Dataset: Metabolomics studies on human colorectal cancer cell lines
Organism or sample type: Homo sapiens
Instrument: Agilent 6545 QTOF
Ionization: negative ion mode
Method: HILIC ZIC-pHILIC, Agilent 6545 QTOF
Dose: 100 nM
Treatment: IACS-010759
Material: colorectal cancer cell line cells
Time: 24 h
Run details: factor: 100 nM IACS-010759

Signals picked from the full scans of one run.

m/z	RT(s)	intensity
314.885	1623	2.1e3
208.025	1624	7.8e3
326.030	1626	3.6e3
173.973	1626	3.2e3
335.041	1626	3.9e3
347.125	1626	2.2e3
329.092	1627	2.9e3
303.543	1627	2.1e3
418.098	1628	3.1e3
434.123	1628	2.9e3
390.911	1628	2.6e3
389.915	1628	3.2e3
466.892	1629	8.0e3
240.142	1630	2.6e3
488.876	1630	3.0e3
198.955	1631	1.0e4
198.970	1631	7.0e3
258.940	1631	4.2e3
666.857	1631	2.9e3
410.900	1632	4.1e3
233.039	1632	2.9e3
173.972	1632	2.8e3
196.906	1632	2.2e3
156.945	1632	2.1e3
641.832	1632	2.9e3
468.890	1633	2.1e3
165.018	1634	4.6e3
389.891	1634	6.6e3
326.031	1634	3.1e3
418.099	1635	3.1e3
251.049	1635	2.3e3
233.925	1636	2.1e3
198.970	1637	6.9e3
468.867	1638	3.8e3
274.913	1638	2.9e3
467.868	1638	4.1e3
544.870	1638	3.2e3
648.818	1638	2.7e3
545.844	1638	2.3e3
344.061	1639	3.4e3
396.865	1639	2.8e3
249.994	1641	3.1e3
451.077	1641	3.0e3
426.579	1641	2.6e3
434.098	1642	6.3e3
253.018	1642	8.3e3
544.845	1642	6.2e3
336.919	1642	3.6e3
347.124	1642	2.2e3
668.826	1642	2.1e3
564.855	1643	8.6e3
344.041	1643	7.2e3
390.911	1643	3.0e3
147.029	1643	2.4e3
272.902	1644	3.3e3
469.943	1644	2.2e3
241.964	1645	2.1e3
389.914	1646	2.9e3
622.821	1646	2.3e3
436.109	1647	6.0e3
234.923	1647	2.3e3
510.901	1647	3.0e3
589.879	1648	2.2e3
370.881	1649	3.8e3
544.870	1649	2.9e3
325.538	1649	2.6e3
334.859	1649	2.4e3
642.831	1650	2.9e3
191.036	1650	2.9e3
198.970	1651	6.5e3
426.579	1651	2.5e3
335.042	1651	4.0e3
121.029	1652	4.2e3
412.113	1652	2.9e3
718.809	1652	2.4e3
344.062	1653	3.6e3
565.854	1653	2.5e3
306.075	1653	3.7e3
208.042	1653	3.4e3
326.036	1654	3.9e3
603.984	1655	2.2e3
426.079	1655	5.1e3
189.031	1656	4.9e3
347.103	1657	3.7e3
303.545	1657	2.7e3
376.029	1657	2.3e3
489.091	1657	2.1e3
242.103	1657	2.4e3
426.101	1658	2.6e3
640.832	1659	7.1e3
487.878	1659	5.4e3
418.100	1659	2.7e3
272.901	1659	2.8e3
224.020	1659	2.4e3
336.919	1660	3.9e3
312.549	1660	2.1e3
326.036	1661	3.6e3
325.543	1661	2.4e3
337.899	1661	2.2e3
233.942	1661	2.1e3
238.146	1662	4.0e3
389.913	1663	2.6e3
412.091	1664	6.9e3
240.160	1664	3.4e3
189.047	1664	2.9e3
396.865	1665	4.3e3
293.896	1665	2.7e3
306.097	1665	2.2e3
334.565	1665	2.2e3
325.046	1665	2.2e3
294.897	1666	2.4e3
198.955	1667	1.0e4
413.099	1668	3.7e3
414.876	1668	3.0e3
362.057	1668	2.3e3
240.142	1670	3.7e3
189.047	1670	2.4e3
156.946	1671	5.0e3
474.842	1671	3.7e3
233.039	1671	3.6e3
344.062	1672	3.9e3
352.864	1672	2.4e3
418.100	1673	2.7e3
325.539	1673	2.7e3
417.574	1674	2.2e3
198.970	1674	5.8e3
188.093	1674	3.6e3
326.031	1675	3.4e3
334.544	1676	3.0e3
563.881	1676	2.2e3
451.078	1678	2.2e3
311.905	1679	2.6e3
489.090	1680	2.3e3
239.157	1680	8.7e3
78.978	1682	2.7e3
233.020	1683	5.9e3
489.066	1683	4.0e3
436.109	1683	3.9e3
303.543	1683	2.6e3
288.948	1684	4.9e3
156.959	1685	4.8e3
294.907	1686	3.2e3
286.912	1686	2.3e3
233.038	1688	2.8e3
196.921	1688	2.4e3
234.940	1689	3.9e3
344.044	1690	2.8e3
189.047	1690	2.4e3
412.113	1690	2.2e3
370.874	1691	4.6e3
366.926	1691	2.2e3
293.911	1693	2.9e3
234.923	1695	8.0e3
169.098	1695	2.6e3
418.099	1699	2.1e3
436.108	1699	2.1e3
310.922	1700	6.3e3
120.053	1703	6.1e3
274.884	1704	3.7e3
196.921	1705	2.5e3
326.051	1705	2.2e3
155.962	1711	7.9e3
138.936	1711	2.8e3
370.890	1712	2.5e3
122.968	1713	2.3e3
417.095	1713	8.6e3
120.053	1716	5.5e3
436.093	1717	2.2e3
310.922	1718	7.2e3
156.946	1718	1.0e4
137.936	1718	3.9e3
262.144	1720	2.6e3
116.941	1722	1.0e4
93.035	1722	9.9e3
313.929	1722	4.8e3
260.129	1722	2.7e3
288.993	1722	1.0e4
350.859	1722	9.6e3
223.188	1722	9.5e3
240.160	1722	9.5e3
467.139	1722	8.8e3
286.910	1722	8.5e3
176.912	1722	7.9e3
267.179	1722	7.6e3
131.006	1722	6.9e3
441.126	1722	6.7e3
192.911	1722	6.3e3
294.982	1722	6.2e3
293.196	1722	6.0e3
244.985	1722	5.9e3
188.998	1722	5.6e3
178.994	1722	5.2e3
93.047	1722	5.0e3
61.989	1722	4.7e3
240.178	1722	4.6e3
99.926	1722	4.5e3
350.880	1722	4.5e3
414.124	1722	4.3e3
286.931	1722	3.9e3
288.908	1722	3.9e3
334.542	1722	3.7e3
200.985	1722	3.6e3
322.976	1722	3.4e3
192.928	1722	3.1e3
156.996	1722	3.0e3
139.999	1722	3.0e3
138.985	1722	2.8e3
199.024	1722	2.8e3
159.892	1722	2.3e3
338.971	1723	1.0e4
231.004	1723	9.9e3
388.890	1723	9.2e3
361.998	1723	8.6e3
238.995	1723	8.1e3
388.967	1723	7.0e3
466.867	1723	6.9e3
181.006	1723	6.7e3
338.992	1723	5.3e3
388.911	1723	5.0e3
199.006	1723	4.5e3
545.106	1723	4.0e3
438.966	1723	3.8e3
172.008	1723	3.6e3
128.997	1723	3.6e3
208.952	1723	3.5e3
92.996	1723	3.4e3
426.084	1723	3.4e3
344.998	1723	3.4e3
466.891	1723	3.4e3
222.983	1723	3.1e3
245.003	1723	2.9e3
240.995	1723	2.6e3
77.970	1724	8.5e3
432.885	1724	7.7e3
606.853	1724	7.6e3
491.855	1724	6.6e3
594.774	1724	6.4e3
744.803	1724	6.3e3
257.942	1724	6.1e3
569.837	1724	5.9e3
318.907	1724	5.7e3
587.852	1724	5.6e3
684.823	1724	5.0e3
77.981	1724	4.7e3
537.807	1724	4.7e3
630.800	1724	4.3e3
509.869	1724	4.2e3
259.939	1724	4.1e3
594.827	1724	4.1e3
528.875	1724	3.2e3
260.937	1724	3.2e3
265.154	1724	3.1e3
537.854	1724	3.1e3
376.855	1724	3.1e3
276.931	1724	2.9e3
733.774	1724	2.9e3
648.816	1724	1.0e4
777.780	1724	1.0e4
882.750	1724	9.2e3
614.837	1724	9.2e3
760.767	1724	9.2e3
655.796	1724	8.9e3
95.992	1724	8.9e3
718.809	1724	8.5e3
259.920	1724	8.1e3
856.755	1724	8.0e3
413.822	1724	7.1e3
770.793	1724	6.9e3
380.927	1724	6.7e3
78.969	1724	6.5e3
551.823	1724	6.5e3
455.858	1724	6.5e3
881.751	1724	6.5e3
734.772	1724	6.4e3
637.785	1724	6.3e3
214.914	1724	6.1e3
759.770	1724	5.6e3
698.803	1724	5.6e3
260.918	1724	5.5e3
830.764	1724	5.5e3
379.907	1724	5.4e3
751.785	1724	5.3e3
691.819	1724	5.3e3
613.839	1724	5.2e3
855.756	1724	5.2e3
717.810	1724	5.1e3
795.790	1724	4.9e3
960.727	1724	4.9e3
874.764	1724	4.9e3
516.853	1724	4.9e3
559.809	1724	4.7e3
725.798	1724	4.6e3
604.838	1724	4.3e3
522.844	1724	4.1e3
603.813	1724	4.1e3
838.746	1724	4.1e3
612.787	1724	4.0e3
848.769	1724	3.8e3
873.765	1724	3.8e3
576.821	1724	3.7e3
647.819	1724	3.7e3
934.733	1724	3.6e3
438.878	1724	3.5e3
769.798	1724	3.3e3
362.893	1724	3.3e3
822.778	1724	3.3e3
772.790	1724	3.1e3
810.843	1724	3.1e3
550.767	1724	3.1e3
194.988	1724	3.0e3
268.159	1724	3.0e3
317.890	1724	3.0e3
743.799	1724	3.0e3
340.895	1724	2.9e3
200.953	1724	2.9e3
605.850	1724	2.8e3
498.843	1724	2.8e3
488.960	1724	2.8e3
311.902	1725	1.0e4
560.805	1725	1.0e4
726.794	1725	8.6e3
681.791	1725	8.5e3
796.788	1725	7.9e3
294.909	1725	7.8e3
234.940	1725	7.5e3
803.774	1725	7.1e3
197.958	1725	6.7e3
604.810	1725	6.6e3
302.927	1725	6.3e3
543.849	1725	6.1e3
561.856	1725	5.6e3
665.828	1725	4.3e3
275.880	1725	4.0e3
448.848	1725	3.8e3
908.742	1725	3.7e3
132.938	1725	3.6e3
214.932	1725	3.6e3
620.828	1725	3.6e3
199.954	1725	3.3e3
864.740	1725	3.1e3
986.722	1725	3.1e3
178.928	1725	3.0e3
483.881	1725	3.0e3
422.860	1725	2.9e3
312.900	1726	9.4e3
233.942	1726	9.2e3
132.923	1726	6.9e3
115.934	1726	6.5e3
311.922	1726	6.4e3
178.911	1726	5.5e3
197.975	1726	4.4e3
288.877	1726	3.5e3
907.745	1726	3.0e3
100.934	1726	9.5e3
210.900	1726	4.5e3
100.946	1726	3.4e3
242.961	1727	1.0e4
242.979	1727	5.1e3
541.474	1727	3.7e3
301.951	1727	2.2e3
1047.902	1728	9.3e3
241.965	1728	5.7e3
301.931	1728	3.5e3
164.003	1728	2.3e3
163.987	1728	4.9e3
98.957	1728	2.6e3
652.111	1729	2.4e3
257.928	1730	4.4e3
485.158	1732	2.9e3
238.127	1732	2.7e3
247.457	1734	6.8e3
605.020	1734	2.1e3
265.152	1735	3.7e3
472.967	1735	2.2e3
250.977	1736	4.6e3
272.903	1736	3.5e3
197.975	1736	2.7e3
253.528	1736	2.5e3
224.020	1736	2.4e3
331.000	1737	4.1e3
293.197	1737	2.7e3
276.063	1737	2.7e3
312.192	1737	2.6e3
594.988	1737	2.5e3
327.182	1737	2.3e3
90.010	1738	1.0e4
527.067	1738	6.3e3
137.955	1738	5.6e3
394.997	1738	5.0e3
312.171	1738	5.0e3
166.054	1738	4.5e3
184.938	1738	3.6e3
79.969	1738	2.6e3
240.160	1738	2.3e3
111.000	1739	5.5e3
90.021	1739	5.4e3
162.956	1739	3.7e3
328.944	1739	3.0e3
164.951	1739	2.4e3
298.156	1739	2.2e3
